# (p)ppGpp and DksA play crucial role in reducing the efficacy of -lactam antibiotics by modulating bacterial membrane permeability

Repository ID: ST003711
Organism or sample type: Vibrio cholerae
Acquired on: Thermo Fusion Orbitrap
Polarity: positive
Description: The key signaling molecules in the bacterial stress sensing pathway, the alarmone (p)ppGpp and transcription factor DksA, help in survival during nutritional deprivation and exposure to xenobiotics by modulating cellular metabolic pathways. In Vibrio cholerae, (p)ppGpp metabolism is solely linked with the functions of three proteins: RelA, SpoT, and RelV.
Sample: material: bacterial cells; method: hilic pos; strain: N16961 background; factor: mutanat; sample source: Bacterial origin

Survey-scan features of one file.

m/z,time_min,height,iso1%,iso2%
241.9980,4.54,3.6e4,-,-
407.9183,4.54,3.4e4,-,-
318.0117,4.54,2.5e4,-,-
335.9830,4.54,2.2e4,-,-
481.8509,4.54,1.8e4,-,-
290.1710,4.54,1.7e4,-,-
224.0778,4.54,1.4e4,-,-
378.1021,4.54,1.3e4,-,-
465.8769,4.54,1.3e4,-,-
246.1449,4.54,1.2e4,-,-
320.0090,4.54,1.0e4,-,-
555.7835,4.54,9.7e3,-,-
134.1063,4.54,8.6e3,-,-
617.7368,4.54,8.3e3,-,-
525.2809,4.54,8.2e3,-,-
631.7134,4.54,8.1e3,-,-
559.7780,4.54,8.0e3,-,-
633.7106,4.54,7.9e3,-,-
636.4160,4.54,7.8e3,-,-
281.0089,4.54,6.9e3,-,-
264.2534,4.54,5.9e3,-,-
258.0375,4.54,5.9e3,-,-
354.9416,4.54,5.7e3,-,-
204.0867,4.57,8.1e4,9,-
244.0792,4.57,6.5e4,-,-
222.0972,4.57,4.6e4,9,-
409.9157,4.57,3.2e4,-,-
484.5559,4.57,2.2e4,-,-
483.8481,4.57,2.2e4,-,-
103.0544,4.57,2.2e4,-,-
186.0761,4.57,1.9e4,-,-
391.9444,4.57,1.7e4,-,-
467.8742,4.57,1.6e4,-,-
557.7808,4.57,1.4e4,-,-
393.9416,4.57,1.2e4,-,-
138.0550,4.57,1.2e4,-,-
558.4885,4.57,1.2e4,-,-
615.7396,4.57,1.1e4,-,-
541.8067,4.57,1.1e4,-,-
485.8456,4.57,1.0e4,-,-
469.8713,4.57,9.6e3,-,-
543.8042,4.57,7.2e3,-,-
210.0118,4.57,6.8e3,-,-
175.0900,4.60,1.9e4,-,-
157.0761,4.60,1.5e4,-,-
133.0990,4.60,1.1e4,-,-
160.0950,4.60,7.4e3,-,-
131.0816,4.60,6.1e3,-,-
188.0706,4.63,5.3e4,14,-
184.1332,4.63,4.5e4,-,-
208.0137,4.63,3.4e4,-,-
360.9948,4.63,2.6e4,-,-
192.0397,4.63,1.5e4,-,-
394.1975,4.63,9.3e3,-,-
146.0601,4.63,7.4e3,-,-
219.0765,4.63,6.3e3,-,-
451.1730,4.63,5.2e3,-,-
323.0389,4.66,7.7e4,12,-
545.8499,4.66,3.6e4,-,-
423.0065,4.66,2.1e4,-,-
460.9624,4.66,1.8e4,-,-
471.9174,4.66,1.6e4,-,-
621.7800,4.66,1.3e4,-,-
603.8086,4.66,1.3e4,-,-
455.9433,4.66,1.1e4,-,-
677.7412,4.66,9.8e3,-,-
695.7123,4.66,9.5e3,-,-
243.0603,4.66,8.4e3,-,-
679.7384,4.66,7.9e3,-,-
617.7855,4.66,7.8e3,-,-
307.0649,4.66,7.6e3,-,-
691.0101,4.66,5.4e3,-,-
153.0407,4.69,5.3e4,-,-
159.0917,4.69,4.7e4,-,-
144.0656,4.69,2.4e4,-,-
469.9201,4.69,1.8e4,-,-
453.9462,4.69,1.4e4,-,-
444.9883,4.69,6.4e3,-,-
780.0304,4.69,6.3e3,-,-
139.1482,4.69,5.9e3,-,-
685.2036,4.69,5.5e3,-,-
380.0135,4.72,6.2e4,11,-
184.0466,4.72,2.5e4,-,-
810.9703,4.72,1.6e4,-,-
158.0839,4.72,1.4e4,-,-
334.1762,4.72,1.4e4,-,-
314.0732,4.72,1.2e4,-,-
382.0671,4.72,9.5e3,-,-
904.8714,4.72,8.5e3,-,-
130.0652,4.72,8.0e3,-,-
706.0981,4.72,7.5e3,-,-
232.0040,4.72,7.4e3,-,-
437.9388,4.72,6.0e3,-,-
556.2753,4.72,5.4e3,-,-
737.0377,4.75,3.7e4,23,69
156.0516,4.75,1.5e4,-,-
182.1176,4.75,1.4e4,-,-
284.1589,4.75,1.2e4,-,-
756.0125,4.75,1.2e4,-,-
682.0798,4.75,1.1e4,-,-
284.0386,4.75,7.6e3,-,-
221.1384,4.75,6.4e3,-,-
304.0889,4.75,6.3e3,-,-
948.1950,4.75,5.4e3,-,-
282.0834,4.78,6.2e4,14,-
300.0939,4.78,5.1e4,-,-
826.9440,4.78,2.1e4,-,-
299.1100,4.78,1.8e4,-,-
316.0888,4.78,1.7e4,-,-
850.2825,4.78,1.5e4,-,-
946.1973,4.78,1.4e4,-,-
282.8312,4.78,1.1e4,-,-
151.0489,4.78,9.6e3,-,-
343.1478,4.78,9.1e3,-,-
358.0994,4.78,8.5e3,-,-
281.0996,4.78,8.0e3,-,-
721.0639,4.78,6.5e3,-,-
314.1100,4.78,6.1e3,-,-
796.9934,4.78,5.6e3,-,-
627.1286,4.81,5.9e4,21,-
272.0990,4.81,3.3e4,-,-
288.0938,4.81,2.9e4,-,-
828.9414,4.81,2.6e4,23,-
315.1048,4.81,2.2e4,-,-
298.0782,4.81,1.9e4,-,-
812.9678,4.81,1.7e4,-,-
888.2385,4.81,1.4e4,41,-
338.0499,4.81,1.4e4,-,-
286.0782,4.81,1.4e4,-,-
566.1830,4.81,1.3e4,-,-
331.0999,4.81,1.1e4,-,-
565.1751,4.81,1.1e4,-,-
284.0414,4.81,1.1e4,-,-
615.4041,4.81,1.1e4,-,-
814.9648,4.81,9.4e3,-,-
321.0471,4.81,8.9e3,-,-
302.1500,4.81,8.5e3,-,-
202.1438,4.81,8.1e3,-,-
270.0833,4.81,7.8e3,-,-
284.3795,4.81,7.5e3,-,-
168.0516,4.81,7.4e3,-,-
741.0328,4.81,7.0e3,-,-
110.0350,4.81,6.5e3,-,-
153.1274,4.81,5.6e3,-,-
753.0116,4.84,6.3e4,26,87
283.0912,4.84,4.3e4,-,-
153.0538,4.84,3.4e4,-,-
320.0393,4.84,3.2e4,-,-
183.0626,4.84,3.2e4,-,-
962.1711,4.84,2.8e4,39,46
663.1051,4.84,2.7e4,24,41
313.0892,4.84,1.5e4,-,-
337.0657,4.84,8.7e3,-,-
839.2889,4.84,8.0e3,-,-
900.1688,4.84,7.7e3,-,-
300.1178,4.84,7.3e3,-,-
583.1859,4.84,6.8e3,-,-
326.0499,4.84,6.7e3,-,-
245.0882,4.84,6.5e3,-,-
329.0841,4.84,5.9e3,-,-
332.0837,4.84,5.6e3,-,-
328.0630,4.84,5.6e3,-,-
440.0727,4.84,5.5e3,-,-
681.0586,4.84,5.4e3,-,-
323.0521,4.87,5.2e4,-,-
344.0369,4.87,3.8e4,-,-
227.0429,4.87,3.8e4,-,-
478.0374,4.87,1.9e4,-,-
757.0063,4.87,1.6e4,-,-
135.0302,4.87,1.1e4,-,-
240.1707,4.87,1.0e4,-,-
289.1254,4.87,9.1e3,-,-
177.0870,4.87,5.6e3,-,-
184.1332,4.90,3.2e4,-,-
382.0107,4.90,1.9e4,-,-
314.0638,4.90,1.6e4,-,-
343.1554,4.90,1.4e4,-,-
830.9387,4.90,1.3e4,-,-
902.8742,4.90,1.1e4,-,-
462.0635,4.90,9.6e3,-,-
581.1012,4.90,9.5e3,-,-
900.8769,4.90,9.1e3,-,-
334.0994,4.90,8.8e3,-,-
507.8760,4.90,7.9e3,-,-
888.8976,4.90,6.1e3,-,-
113.0459,4.90,6.1e3,-,-
433.9434,4.93,6.5e4,13,59
543.8527,4.93,2.6e4,-,-
529.8758,4.93,2.4e4,-,-
527.8788,4.93,2.1e4,-,-
417.9694,4.93,1.7e4,-,-
515.9934,4.93,1.6e4,-,-
178.9717,4.93,1.1e4,-,-
535.9959,4.93,9.9e3,-,-
419.9669,4.93,9.7e3,-,-
500.0192,4.93,9.2e3,-,-
551.9701,4.93,8.5e3,-,-
196.9438,4.93,8.1e3,-,-
399.9828,4.93,7.6e3,-,-
398.9883,4.93,7.4e3,-,-
198.0074,4.93,7.3e3,-,-
356.3524,4.93,5.4e3,-,-
960.8330,4.93,5.2e3,-,-
194.9457,4.96,4.5e4,-,-
203.1390,4.96,3.1e4,-,-
158.1176,4.96,2.8e4,-,-
232.9016,4.96,2.2e4,-,-
268.8783,4.96,2.0e4,-,-
216.9276,4.96,1.8e4,-,-
547.8472,4.96,1.7e4,-,-
619.7825,4.96,1.7e4,-,-
290.8602,4.96,1.6e4,-,-
531.8732,4.96,1.4e4,-,-
308.8316,4.96,1.1e4,-,-
601.8114,4.96,1.1e4,-,-
276.1555,4.96,1.0e4,-,-
617.7853,4.96,9.1e3,-,-
252.9043,4.96,8.8e3,-,-
695.7124,4.96,8.7e3,-,-
679.7383,4.96,8.5e3,-,-
509.8731,4.96,8.4e3,-,-
189.1234,4.96,8.1e3,-,-
270.8755,4.96,7.9e3,-,-
605.8061,4.96,7.1e3,-,-
277.1404,4.96,5.2e3,-,-
375.2617,4.99,4.0e4,48,-
314.2075,4.99,2.8e4,23,-
306.8341,4.99,2.6e4,-,-
407.9183,4.99,1.6e4,-,-
146.1176,4.99,1.3e4,-,-
409.9156,4.99,1.0e4,-,-
693.7151,4.99,9.9e3,-,-
380.7667,4.99,9.6e3,-,-
677.7415,4.99,8.4e3,-,-
483.8483,4.99,8.1e3,-,-
183.1128,4.99,7.6e3,-,-
292.8576,4.99,6.3e3,-,-
136.0619,5.02,7.4e4,7,-
175.0017,5.02,4.3e4,-,-
166.1227,5.02,3.4e4,-,-
276.1079,5.02,1.9e4,-,-
167.0816,5.02,1.7e4,-,-
749.5156,5.02,1.1e4,-,-
391.9444,5.02,7.3e3,-,-
553.3690,5.02,6.8e3,-,-
86.0602,5.02,6.5e3,-,-
300.1377,5.02,5.8e3,-,-
124.0870,5.02,5.3e3,-,-
100.1122,5.05,4.6e4,-,-
122.0965,5.05,8.2e3,-,-
331.1977,5.05,7.4e3,-,-
356.6845,5.05,6.6e3,-,-
409.2716,5.05,6.3e3,-,-
167.1179,5.08,5.6e4,-,-
205.0859,5.08,7.6e3,-,-
282.2792,5.08,6.0e3,-,-
248.1857,5.08,5.7e3,-,-
115.0867,5.11,6.5e4,-,-
300.1918,5.11,5.0e4,-,-
775.8554,5.11,2.8e4,-,-
777.8527,5.11,2.8e4,-,-
773.8581,5.11,2.6e4,-,-
796.7849,5.11,2.4e4,-,-
798.7821,5.11,2.3e4,-,-
819.7115,5.11,2.3e4,-,-
756.9231,5.11,2.2e4,-,-
242.2842,5.11,2.0e4,-,-
794.7873,5.11,1.9e4,-,-
817.7142,5.11,1.7e4,-,-
342.0868,5.11,1.5e4,-,-
815.7172,5.11,1.5e4,-,-
836.6462,5.11,1.3e4,-,-
780.8108,5.11,1.3e4,-,-
820.6722,5.11,1.3e4,-,-
838.6433,5.11,1.3e4,-,-
824.6662,5.11,1.2e4,-,-
134.1176,5.11,1.2e4,-,-
821.7083,5.11,1.2e4,-,-
801.7397,5.11,1.1e4,-,-
166.1074,5.11,1.1e4,-,-
859.5728,5.11,1.1e4,-,-
840.6405,5.11,1.1e4,-,-
822.6695,5.11,9.8e3,-,-
845.5961,5.11,9.3e3,-,-
296.7287,5.11,9.2e3,-,-
857.5756,5.11,8.5e3,-,-
843.5990,5.11,8.3e3,-,-
861.5702,5.11,8.3e3,-,-
841.6016,5.11,8.3e3,-,-
880.5022,5.11,7.9e3,-,-
192.1747,5.11,7.8e3,-,-
842.6380,5.11,7.6e3,-,-
255.2431,5.11,7.3e3,-,-
826.6639,5.11,7.3e3,-,-
887.4548,5.11,7.2e3,-,-
170.1288,5.11,6.6e3,-,-
370.6613,5.11,6.5e3,-,-
338.1478,5.11,6.2e3,-,-
903.4286,5.11,5.9e3,-,-
863.5675,5.11,5.9e3,-,-
159.1128,5.14,6.0e4,-,-
361.2084,5.14,1.5e4,-,-
472.3495,5.14,1.4e4,-,-
434.3126,5.14,1.1e4,-,-
634.4183,5.14,9.8e3,-,-
864.5283,5.14,9.3e3,-,-
345.7385,5.14,8.4e3,-,-
178.1226,5.14,5.7e3,-,-
878.5051,5.14,5.6e3,-,-
260.1605,5.17,6.1e4,12,-
156.0422,5.17,4.2e4,-,-
176.1394,5.17,4.2e4,-,-
410.6233,5.17,3.8e4,-,-
141.1023,5.17,3.6e4,-,-
398.6440,5.17,1.5e4,-,-
546.5090,5.17,1.5e4,-,-
182.0578,5.17,1.1e4,-,-
289.7772,5.17,1.0e4,-,-
202.1550,5.17,9.4e3,-,-
604.4677,5.17,8.7e3,-,-
430.6170,5.17,6.8e3,-,-
556.4913,5.17,6.0e3,-,-
336.0723,5.17,5.9e3,-,-
690.3797,5.17,5.7e3,-,-
133.0319,5.20,7.8e4,-,-
113.1074,5.20,3.6e4,-,-
360.2130,5.20,3.1e4,17,-
117.1387,5.20,1.9e4,-,-
298.1164,5.20,1.7e4,-,-
452.6077,5.20,1.5e4,-,-
156.9840,5.20,1.4e4,-,-
602.4705,5.20,1.2e4,-,-
225.9701,5.20,1.1e4,-,-
456.6025,5.20,1.1e4,-,-
495.6009,5.20,8.1e3,-,-
474.5741,5.20,7.4e3,-,-
171.1128,5.20,7.0e3,-,-
868.5224,5.20,6.6e3,-,-
497.5984,5.20,6.2e3,-,-
256.2635,5.20,5.6e3,-,-
81.0449,5.20,5.2e3,-,-
102.0373,5.23,5.9e4,-,-
148.0427,5.23,5.1e4,-,-
104.0530,5.23,2.6e4,-,-
472.5765,5.23,1.9e4,-,-
374.2287,5.23,1.8e4,-,-
414.6181,5.23,1.5e4,-,-
528.5378,5.23,1.2e4,-,-
120.0479,5.23,1.2e4,-,-
170.8544,5.23,1.1e4,-,-
299.9027,5.23,1.0e4,-,-
283.9288,5.23,1.0e4,-,-
301.9001,5.23,8.5e3,-,-
421.6684,5.23,8.4e3,-,-
564.4804,5.23,6.3e3,-,-
152.0706,5.23,6.2e3,-,-
219.1339,5.23,6.2e3,-,-
423.6656,5.23,5.6e3,-,-
513.5725,5.23,5.6e3,-,-
511.5750,5.23,5.6e3,-,-
394.6493,5.26,4.0e4,-,-
232.9015,5.26,2.0e4,-,-
194.9457,5.26,2.0e4,-,-
306.8341,5.26,2.0e4,-,-
252.1707,5.26,1.8e4,-,-
366.7901,5.26,1.1e4,-,-
620.4417,5.26,1.1e4,-,-
694.3742,5.26,9.9e3,-,-
152.1070,5.26,8.2e3,-,-
382.7642,5.26,8.0e3,-,-
308.8318,5.26,7.9e3,-,-
885.4576,5.26,7.0e3,-,-
588.5879,5.26,6.6e3,-,-
432.6142,5.26,6.6e3,-,-
134.0635,5.26,6.5e3,-,-
440.7227,5.26,6.3e3,-,-
273.8033,5.26,5.8e3,-,-
416.6157,5.26,5.8e3,-,-
479.1873,5.29,4.7e4,25,-
246.7840,5.29,2.9e4,-,-
517.1432,5.29,2.0e4,-,-
300.2778,5.29,1.8e4,-,-
248.7813,5.29,1.3e4,-,-
189.8900,5.29,1.2e4,-,-
298.7258,5.29,1.0e4,-,-
364.7928,5.29,1.0e4,-,-
162.1125,5.29,1.0e4,-,-
137.1326,5.29,9.2e3,-,-
188.1281,5.29,9.0e3,-,-
230.0958,5.29,8.0e3,-,-
264.2533,5.29,7.8e3,-,-
203.0855,5.29,7.6e3,-,-
622.4392,5.29,7.1e3,-,-
252.9043,5.29,6.9e3,-,-
382.6700,5.29,5.9e3,-,-
862.5311,5.29,5.4e3,-,-
362.9739,5.29,5.3e3,-,-
208.1444,5.32,4.9e4,13,-
162.0761,5.32,1.9e4,-,-
134.0813,5.32,1.5e4,-,-
